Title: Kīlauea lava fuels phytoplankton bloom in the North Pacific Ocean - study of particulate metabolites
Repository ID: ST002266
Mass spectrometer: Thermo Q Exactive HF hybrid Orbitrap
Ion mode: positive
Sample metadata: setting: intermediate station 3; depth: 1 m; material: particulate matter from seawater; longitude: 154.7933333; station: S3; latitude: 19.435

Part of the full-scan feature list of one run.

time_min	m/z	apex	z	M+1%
5.46	183.1017	9.0e4	-	-
5.46	321.1311	7.7e4	-	-
5.46	102.0411	6.2e4	-	-
5.46	147.0805	4.3e4	-	-
5.46	281.1386	3.9e4	-	-
5.47	156.9907	2.3e5	-	-
5.47	165.0911	8.9e4	-	-
5.47	99.0141	4.3e4	-	-
5.47	172.9961	3.8e4	-	-
5.47	263.1279	3.7e4	-	-
5.49	394.1864	1.2e5	-	-
5.49	222.5938	5.2e4	-	-
5.49	299.1620	3.9e4	-	-
5.51	200.9913	7.1e4	-	-
5.53	99.0140	4.8e4	-	-
5.53	111.0920	4.4e5	-	-
5.53	94.5461	2.7e5	-	-
5.53	156.9907	2.4e5	-	-
5.53	260.0014	2.3e5	-	-
5.53	113.1077	7.3e4	-	-
5.53	111.5223	6.8e4	-	-
5.53	170.4694	5.0e4	-	-
5.54	111.0206	7.8e5	-	-
5.54	123.0459	1.1e5	-	-
5.54	312.9431	4.0e4	-	-
5.54	111.5379	3.8e4	-	-
5.54	227.9829	1.9e5	-	-
5.54	99.5127	3.9e4	-	-
5.54	202.0036	3.6e4	-	-
5.55	99.0141	4.0e4	-	-
5.56	378.1914	4.7e4	-	-
5.56	118.1229	4.2e4	-	-
5.56	157.0860	4.2e4	-	-
5.56	173.9595	3.5e4	-	-
5.58	102.0274	5.1e4	-	-
5.61	95.0497	5.4e5	-	-
5.61	94.5464	1.6e5	-	-
5.61	215.1279	3.6e4	-	-
5.62	123.0459	1.1e5	-	-
5.62	296.1413	4.9e4	-	-
